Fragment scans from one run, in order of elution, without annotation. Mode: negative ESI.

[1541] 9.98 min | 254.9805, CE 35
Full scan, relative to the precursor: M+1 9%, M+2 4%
71.012 ... 566
87.007 ... 308
96.958 ... 233
112.986 ... 250
115.002 ... 2427
175.023 ... 10000
254.980 ... 320

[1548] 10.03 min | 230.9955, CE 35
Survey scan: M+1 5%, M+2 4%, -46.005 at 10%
79.956 ... 295
95.951 ... 233
107.049 ... 1208
151.038 ... 10000
187.005 ... 266
230.996 ... 1708

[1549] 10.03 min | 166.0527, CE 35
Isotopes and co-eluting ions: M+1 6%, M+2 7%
68.994 ... 1777
75.007 ... 255
76.010 ... 163
79.956 ... 3601
80.964 ... 249
87.007 ... 102
122.031 ... 159
136.051 ... 89
166.053 ... 10000

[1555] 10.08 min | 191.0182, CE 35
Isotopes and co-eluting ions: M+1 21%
55.041 ... 2079
63.962 ... 2037
65.055 ... 2329
89.014 ... 3000
112.010 ... 2729
113.014 ... 10000
114.017 ... 2717
118.897 ... 2419

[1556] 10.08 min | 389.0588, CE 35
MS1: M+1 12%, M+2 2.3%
75.007 ... 627
86.023 ... 299
88.039 ... 2979
96.958 ... 9507
114.054 ... 690
132.028 ... 541
143.081 ... 644
145.097 ... 277
157.097 ... 3169
159.112 ... 8701
171.076 ... 610
185.091 ... 914
187.071 ... 1081
189.086 ... 498
201.086 ... 3293
203.102 ... 1455
215.066 ... 1122
229.081 ... 588
233.076 ... 284
247.093 ... 1731
273.072 ... 6270
291.082 ... 10000

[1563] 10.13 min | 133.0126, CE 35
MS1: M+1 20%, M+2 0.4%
71.012 ... 4163
72.015 ... 272
72.992 ... 972
89.023 ... 651
115.002 ... 10000
116.005 ... 1188
133.013 ... 3640

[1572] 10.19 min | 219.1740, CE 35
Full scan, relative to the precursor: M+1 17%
96.959 ... 278
98.954 ... 204
219.174 ... 10000

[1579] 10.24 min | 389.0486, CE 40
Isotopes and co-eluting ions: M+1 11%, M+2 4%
96.933 ... 207
96.958 ... 10000
159.112 ... 205

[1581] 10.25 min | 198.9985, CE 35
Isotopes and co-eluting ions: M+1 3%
58.992 ... 2421
68.994 ... 2583
96.958 ... 579
98.954 ... 2356
98.962 ... 383
100.959 ... 251
128.995 ... 10000
130.990 ... 203
146.986 ... 1454

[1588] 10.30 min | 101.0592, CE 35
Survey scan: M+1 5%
56.994 ... 8394
60.992 ... 3494
71.012 ... 350
73.028 ... 262
101.059 ... 10000

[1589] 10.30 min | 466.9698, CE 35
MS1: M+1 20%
74.082 ... 1742
96.959 ... 4666
114.950 ... 3672
141.866 ... 2064
156.925 ... 2158
174.936 ... 7197
179.843 ... 1823
196.790 ... 1978
209.926 ... 1779
225.034 ... 2220
243.949 ... 2512
251.014 ... 5762
304.339 ... 2026
337.914 ... 1984
369.004 ... 10000

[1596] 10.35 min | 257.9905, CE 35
72.016 ... 359
96.959 ... 240
116.005 ... 1722
118.012 ... 1186
145.839 ... 207
176.026 ... 2415
178.033 ... 10000
257.989 ... 215

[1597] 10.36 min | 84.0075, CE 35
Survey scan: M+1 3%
51.976 ... 9424
54.066 ... 9824
57.028 ... 8696
58.956 ... 8970
59.003 ... 8706
65.894 ... 7651
66.067 ... 9175
67.010 ... 8188
80.112 ... 10000

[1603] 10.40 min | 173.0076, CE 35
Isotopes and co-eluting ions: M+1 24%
85.028 ... 10000
85.048 ... 202
86.031 ... 958
111.007 ... 920
129.018 ... 1531

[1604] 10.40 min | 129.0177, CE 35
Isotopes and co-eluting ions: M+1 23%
58.992 ... 1771
68.994 ... 1541
85.028 ... 10000
85.050 ... 206
86.031 ... 1095
129.017 ... 668

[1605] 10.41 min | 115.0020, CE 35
59.012 ... 623
68.994 ... 1434
71.012 ... 10000
71.048 ... 1428
72.016 ... 481
115.002 ... 1249

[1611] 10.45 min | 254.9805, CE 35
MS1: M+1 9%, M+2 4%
71.012 ... 672
87.007 ... 319
96.958 ... 531
112.986 ... 266
115.002 ... 2651
156.936 ... 292
174.936 ... 742
175.023 ... 10000
236.889 ... 346
254.980 ... 291

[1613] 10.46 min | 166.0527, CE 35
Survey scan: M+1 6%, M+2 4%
68.994 ... 2314
78.957 ... 111
79.956 ... 3335
79.976 ... 71
80.964 ... 356
121.028 ... 81
122.031 ... 164
136.051 ... 74
166.053 ... 10000

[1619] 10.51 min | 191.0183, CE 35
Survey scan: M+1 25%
57.033 ... 278
85.028 ... 3137
86.031 ... 283
87.007 ... 4814
88.011 ... 421
111.007 ... 10000
112.011 ... 1224
129.018 ... 653
191.018 ... 603

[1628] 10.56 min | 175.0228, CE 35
69.033 ... 249
78.958 ... 433
85.028 ... 874
86.031 ... 10000
87.035 ... 7090
88.038 ... 1170
94.979 ... 343
111.007 ... 217
112.010 ... 945
113.014 ... 2026
114.017 ... 533
130.021 ... 749
131.024 ... 1554
132.028 ... 520
156.925 ... 1711
157.013 ... 723

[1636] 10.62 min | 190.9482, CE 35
57.033 ... 281
85.028 ... 2922
87.007 ... 4587
111.007 ... 10000
129.018 ... 688

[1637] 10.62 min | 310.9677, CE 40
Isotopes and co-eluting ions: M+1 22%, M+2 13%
85.028 ... 1810
87.007 ... 2683
96.959 ... 264
111.007 ... 10000
129.018 ... 645
173.007 ... 305
191.018 ... 1996

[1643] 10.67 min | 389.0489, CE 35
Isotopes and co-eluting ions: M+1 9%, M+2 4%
96.958 ... 10000
159.112 ... 335
291.082 ... 368

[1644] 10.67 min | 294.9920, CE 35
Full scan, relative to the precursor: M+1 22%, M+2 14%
111.007 ... 10000
112.011 ... 571
129.018 ... 392
136.986 ... 283
138.986 ... 530
154.997 ... 1198
155.014 ... 336
174.935 ... 310
199.003 ... 728
294.991 ... 482

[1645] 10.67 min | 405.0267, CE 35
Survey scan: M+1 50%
85.028 ... 1030
87.007 ... 1791
96.959 ... 211
111.007 ... 10000
129.018 ... 710
173.007 ... 547
191.018 ... 6128

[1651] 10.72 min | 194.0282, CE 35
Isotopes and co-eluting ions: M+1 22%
59.040 ... 479
86.031 ... 504
87.007 ... 378
87.035 ... 2747
88.011 ... 2488
88.038 ... 1769
89.014 ... 3364
90.017 ... 1199
96.958 ... 6069
112.011 ... 612
113.014 ... 5908
114.017 ... 10000
115.021 ... 419
131.024 ... 331
132.028 ... 627
194.028 ... 1133

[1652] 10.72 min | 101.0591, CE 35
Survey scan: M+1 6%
56.994 ... 8037
57.033 ... 1138
60.992 ... 4268
71.012 ... 195
73.028 ... 425
99.041 ... 434
101.059 ... 10000

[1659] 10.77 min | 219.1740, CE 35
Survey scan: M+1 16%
96.958 ... 175
98.954 ... 119
113.014 ... 113
219.174 ... 10000

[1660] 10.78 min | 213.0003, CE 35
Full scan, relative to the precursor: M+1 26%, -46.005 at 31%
86.968 ... 2350
87.007 ... 10000
87.028 ... 204
99.005 ... 327
127.000 ... 2297
151.000 ... 1281

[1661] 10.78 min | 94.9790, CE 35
76.968 ... 10000
94.979 ... 5615

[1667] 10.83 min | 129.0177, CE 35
58.992 ... 8145
59.996 ... 286
68.994 ... 6894
85.028 ... 10000
85.065 ... 271
86.031 ... 1276
129.018 ... 486

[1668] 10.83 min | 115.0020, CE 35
57.052 ... 354
59.012 ... 457
68.994 ... 601
71.012 ... 10000
71.049 ... 1140
110.965 ... 442
115.002 ... 1268

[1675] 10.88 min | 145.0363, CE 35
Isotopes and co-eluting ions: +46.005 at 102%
75.057 ... 1538
85.028 ... 6548
87.007 ... 10000
95.887 ... 1714
128.842 ... 1729
129.018 ... 4204

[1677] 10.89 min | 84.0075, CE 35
51.218 ... 7769
52.206 ... 8687
55.304 ... 8994
59.977 ... 10000
60.126 ... 9937
67.645 ... 8491

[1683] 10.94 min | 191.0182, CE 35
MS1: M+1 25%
57.033 ... 258
85.028 ... 3081
86.031 ... 266
87.007 ... 4106
88.011 ... 359
111.007 ... 10000
112.011 ... 1284
129.018 ... 601
173.007 ... 211
191.018 ... 571

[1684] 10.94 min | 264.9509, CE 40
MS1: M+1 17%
65.098 ... 473
78.957 ... 9116
96.968 ... 1251
122.984 ... 1776
136.963 ... 1176
148.964 ... 663
158.925 ... 1034
162.058 ... 573
166.974 ... 10000
176.108 ... 533
176.934 ... 1886
184.983 ... 763

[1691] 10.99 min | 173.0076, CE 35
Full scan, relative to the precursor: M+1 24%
67.017 ... 249
72.992 ... 285
85.028 ... 4724
86.031 ... 321
111.007 ... 10000
111.039 ... 202
111.080 ... 295
112.010 ... 909
129.018 ... 564
131.081 ... 404
154.946 ... 2211
154.959 ... 1356
154.997 ... 415
155.946 ... 205

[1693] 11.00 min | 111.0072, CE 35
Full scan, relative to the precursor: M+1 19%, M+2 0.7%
57.033 ... 1412
68.994 ... 10000
85.028 ... 1941
95.049 ... 1010
101.061 ... 894

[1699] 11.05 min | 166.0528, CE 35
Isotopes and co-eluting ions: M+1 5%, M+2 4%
68.994 ... 1584
79.956 ... 3555
80.964 ... 363
122.031 ... 132
122.966 ... 295
140.976 ... 152
166.053 ... 10000

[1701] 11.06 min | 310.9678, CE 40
57.033 ... 223
72.991 ... 212
85.028 ... 1986
87.007 ... 2450
96.958 ... 215
111.007 ... 10000
129.018 ... 886
154.997 ... 305
173.007 ... 936
191.018 ... 2460
248.964 ... 245

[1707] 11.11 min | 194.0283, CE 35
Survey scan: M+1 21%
59.040 ... 349
74.031 ... 288
78.957 ... 601
86.031 ... 637
87.007 ... 382
87.035 ... 3101
88.011 ... 2114
88.038 ... 1752
89.014 ... 2725
90.017 ... 869
96.958 ... 2588
96.968 ... 3184
112.011 ... 662
113.014 ... 5396
114.017 ... 10000
115.020 ... 703
119.024 ... 304
131.024 ... 381
132.028 ... 683
158.007 ... 601
176.016 ... 622
194.028 ... 903

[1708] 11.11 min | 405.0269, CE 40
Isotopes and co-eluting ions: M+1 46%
85.028 ... 1727
87.007 ... 2408
96.958 ... 372
111.007 ... 10000
129.018 ... 1000
136.859 ... 232
145.098 ... 344
154.997 ... 332
173.008 ... 953
191.018 ... 3093
329.741 ... 298

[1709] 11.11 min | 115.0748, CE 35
59.012 ... 447
68.994 ... 797
69.942 ... 497
71.012 ... 10000
71.049 ... 772
88.963 ... 439
115.075 ... 3916

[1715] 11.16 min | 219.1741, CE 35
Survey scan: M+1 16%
219.081 ... 107
219.139 ... 147
219.174 ... 10000
219.219 ... 134
219.259 ... 115

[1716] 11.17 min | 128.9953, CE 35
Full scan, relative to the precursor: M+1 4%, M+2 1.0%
58.992 ... 8730
68.994 ... 6875
72.974 ... 208
85.028 ... 2805
105.985 ... 204
128.995 ... 10000

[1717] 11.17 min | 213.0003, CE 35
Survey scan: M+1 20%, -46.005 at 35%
59.012 ... 328
64.969 ... 294
72.992 ... 872
73.028 ... 258
78.958 ... 232
86.968 ... 2507
87.007 ... 10000
87.028 ... 208
99.007 ... 624
117.018 ... 827
127.000 ... 2307
151.000 ... 1217
152.979 ... 304
170.989 ... 295
194.990 ... 455

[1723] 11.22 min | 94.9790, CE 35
76.968 ... 10000
94.979 ... 6265

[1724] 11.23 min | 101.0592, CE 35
56.994 ... 10000
60.992 ... 5078
73.028 ... 249
99.041 ... 578
101.059 ... 7485

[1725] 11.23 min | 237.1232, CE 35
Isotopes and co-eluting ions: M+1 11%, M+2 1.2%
78.957 ... 489
131.081 ... 292
139.105 ... 181
143.175 ... 179
149.986 ... 262
166.052 ... 1249
193.133 ... 1527
200.899 ... 244
218.911 ... 241
222.152 ... 201
228.217 ... 190
237.123 ... 10000

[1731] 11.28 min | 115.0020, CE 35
68.994 ... 534
71.012 ... 10000
71.049 ... 1014
105.124 ... 430
115.002 ... 605

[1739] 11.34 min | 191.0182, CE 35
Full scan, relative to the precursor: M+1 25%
57.033 ... 301
85.028 ... 3093
86.031 ... 315
87.007 ... 4531
88.010 ... 272
111.007 ... 10000
112.011 ... 1024
129.018 ... 795
173.008 ... 279
191.018 ... 643

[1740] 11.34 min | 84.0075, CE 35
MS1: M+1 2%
58.862 ... 7246
70.940 ... 10000
70.979 ... 7690
74.473 ... 9224
76.933 ... 7749
81.469 ... 8584

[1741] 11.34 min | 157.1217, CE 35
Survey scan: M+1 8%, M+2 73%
54.897 ... 234
78.957 ... 282
113.059 ... 663
123.906 ... 287
157.122 ... 10000

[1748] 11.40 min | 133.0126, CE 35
71.012 ... 4666
74.060 ... 778
115.002 ... 10000
116.005 ... 1046
133.013 ... 3733

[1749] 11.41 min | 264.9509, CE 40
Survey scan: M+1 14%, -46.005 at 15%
71.106 ... 933
78.958 ... 8154
96.930 ... 947
96.958 ... 2408
96.968 ... 1204
124.010 ... 1036
158.923 ... 1664
159.112 ... 3591
164.895 ... 1128
166.973 ... 10000
198.935 ... 1088
224.907 ... 1637

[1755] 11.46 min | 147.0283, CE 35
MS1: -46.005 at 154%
51.005 ... 2137
73.878 ... 2106
85.028 ... 2820
87.007 ... 7070
89.041 ... 2418
106.933 ... 2737
109.123 ... 2443
129.018 ... 6865
136.887 ... 2386
141.183 ... 2257
147.028 ... 10000

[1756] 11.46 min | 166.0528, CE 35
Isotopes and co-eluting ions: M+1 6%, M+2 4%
60.992 ... 165
68.994 ... 1237
79.956 ... 3525
80.964 ... 345
122.031 ... 129
122.966 ... 518
140.976 ... 271
166.053 ... 10000

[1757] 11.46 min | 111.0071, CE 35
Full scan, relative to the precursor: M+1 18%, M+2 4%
50.039 ... 989
67.017 ... 3816
111.007 ... 10000

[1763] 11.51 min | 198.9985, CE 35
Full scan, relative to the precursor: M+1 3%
58.992 ... 2140
68.994 ... 2443
78.957 ... 347
128.995 ... 10000
129.033 ... 207
146.986 ... 1388
159.112 ... 490
180.942 ... 265

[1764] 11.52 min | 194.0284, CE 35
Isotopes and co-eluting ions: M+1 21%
59.040 ... 601
78.957 ... 2041
87.007 ... 439
87.035 ... 3335
88.011 ... 2568
88.038 ... 1610
89.014 ... 3335
90.017 ... 1261
91.981 ... 363
96.958 ... 7456
96.968 ... 9365
111.007 ... 1475
112.010 ... 345
113.014 ... 5669
114.017 ... 10000
115.020 ... 856
131.025 ... 616
132.028 ... 450
150.999 ... 573
176.893 ... 597
176.927 ... 2859
194.029 ... 890

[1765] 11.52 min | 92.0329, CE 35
59.972 ... 366
68.952 ... 334
73.010 ... 536
74.989 ... 347
92.033 ... 10000

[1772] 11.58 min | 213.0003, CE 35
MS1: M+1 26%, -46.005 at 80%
63.961 ... 291
64.969 ... 251
72.992 ... 439
78.957 ... 334
86.968 ... 2372
87.007 ... 10000
87.029 ... 301
99.005 ... 274
127.000 ... 2915
151.000 ... 1371
197.029 ... 266

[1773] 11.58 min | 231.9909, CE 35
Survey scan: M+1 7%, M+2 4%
79.956 ... 416
96.959 ... 237
108.044 ... 2070
150.018 ... 206
152.034 ... 10000
231.990 ... 1141

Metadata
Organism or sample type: Mus musculus
Mass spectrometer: Thermo Q Exactive Orbitrap
Preparation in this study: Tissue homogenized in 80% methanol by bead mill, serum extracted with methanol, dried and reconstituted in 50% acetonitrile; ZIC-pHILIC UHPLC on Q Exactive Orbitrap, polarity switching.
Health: diabetic pregnancy (hyperglycemic)
Treatment: 13C-glucose infusion of dam for 3 hours
Material: maternal serum
Time: embryonic day 18
Genotype: Akita diabetic dam
Dataset: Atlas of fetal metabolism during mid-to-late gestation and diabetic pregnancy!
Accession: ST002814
